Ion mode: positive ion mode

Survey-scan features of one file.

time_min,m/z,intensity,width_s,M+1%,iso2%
4.66,341.138,2.3e2,3,-,-
4.66,543.182,2.3e2,3,-,-
4.66,520.195,2.1e2,4,-,-
4.66,311.125,1.4e2,3,-,-
4.67,757.201,5.7e2,3,39,-
4.74,449.109,3.3e2,4,-,-
4.85,801.222,8.8e3,3,36,10
4.85,823.201,2.2e2,3,-,-
4.86,741.205,4.9e3,4,36,12
4.86,763.187,1.6e2,3,-,-
4.87,493.134,1.1e3,3,26,-
4.87,331.082,4.7e2,3,-,-
4.88,771.199,1.2e4,2,-,-
4.88,772.217,4.1e3,4,28,7
4.88,793.197,3.6e2,4,-,-
4.88,825.144,1.5e2,3,-,-
4.91,655.188,9.5e2,3,-,-
5.00,671.185,1.8e2,4,-,-
5.04,639.191,2.3e3,3,32,-
5.07,609.179,1.5e2,4,-,-
5.10,577.156,8.3e2,4,26,-
5.12,625.178,3.7e2,5,-,-
5.13,741.204,6.1e2,4,39,-
5.17,771.215,5.4e2,4,-,-
5.24,353.085,4.0e2,6,-,-
5.27,859.193,3.4e2,3,-,-
5.29,987.266,2.5e2,3,-,-
5.30,493.117,4.8e3,3,-,-
5.30,985.260,1.7e3,3,-,-
5.30,494.134,1.6e3,4,23,-
5.30,1007.244,1.1e2,3,-,-
5.32,214.182,2.1e2,3,-,-
5.33,463.122,3.1e2,4,-,-
5.46,659.203,1.7e2,4,-,-
5.50,831.234,5.2e2,4,37,-
5.52,493.134,6.7e2,4,-,-
5.52,745.203,1.7e2,4,42,-
5.54,689.208,1.1e3,4,34,12
5.55,711.193,1.3e2,3,-,-
5.65,719.214,2.0e2,4,-,-
5.68,801.227,4.0e2,4,39,-
5.71,158.964,2.3e2,95,-,-
5.72,689.209,1.0e3,4,37,-
5.80,411.041,5.1e2,4,-,-
5.99,130.969,1.1e2,72,-,-
6.05,699.188,1.4e2,3,-,-
6.06,473.237,6.2e2,4,-,-
6.06,433.242,5.7e2,4,24,-
6.06,271.191,3.7e2,6,-,-
6.06,504.168,2.5e2,4,-,-
6.06,474.235,1.5e2,4,-,-
6.06,451.266,1.1e2,5,-,-
6.13,689.207,2.4e2,6,-,-
6.21,111.022,1.2e2,10,-,-
6.27,504.170,3.4e2,5,-,-
6.27,433.245,1.7e2,5,-,-
6.27,473.234,7.6e2,5,-,-
6.27,271.191,4.7e2,3,-,-
6.27,289.202,1.3e2,5,-,-
6.28,451.255,2.9e2,5,-,-
6.43,158.962,2.6e2,10,-,-
6.44,158.964,2.6e2,30,-,-
6.77,130.970,1.1e2,31,-,-
7.09,331.084,2.7e2,6,-,-
7.13,130.969,1.1e2,18,-,-
7.70,179.142,5.9e2,5,-,-
7.70,482.236,3.8e2,4,-,-
7.70,161.133,2.9e2,7,19,-
7.70,279.093,2.2e2,5,-,-
7.70,269.086,1.6e2,5,-,-
7.70,238.069,1.2e2,6,-,-
7.70,197.154,3.0e2,6,-,-
7.71,237.149,1.7e2,4,-,-
7.86,130.969,1.1e2,31,9,-
8.00,186.960,1.1e2,5,-,-
8.11,158.964,3.0e2,212,-,-
8.11,186.964,1.1e2,5,-,-
9.06,409.163,4.0e2,10,25,-
9.06,387.182,6.4e2,14,28,-
9.10,432.242,1.3e2,4,-,-
9.13,388.183,1.6e2,7,-,-
9.83,186.958,1.1e2,5,-,-
10.08,112.018,1.1e2,37,-,-
10.25,158.964,2.4e2,27,-,-
10.78,158.964,2.0e2,16,-,-
10.84,112.018,1.3e2,46,-,-
11.11,158.965,1.8e2,12,-,-
11.23,158.966,1.6e2,7,-,-
11.38,158.962,1.4e2,4,-,-
11.44,520.337,1.2e2,5,-,-
11.58,158.962,1.3e2,5,-,-
12.05,401.293,1.2e2,4,-,-
12.12,158.966,1.3e2,9,-,-
12.13,401.286,1.2e2,6,-,-
12.13,184.986,1.1e2,12,-,-
12.15,158.964,1.1e2,7,-,-
12.19,357.262,1.3e2,18,-,-
12.21,401.284,1.4e2,3,-,-
12.30,184.990,1.1e2,7,-,-
12.67,182.969,1.2e2,8,-,-
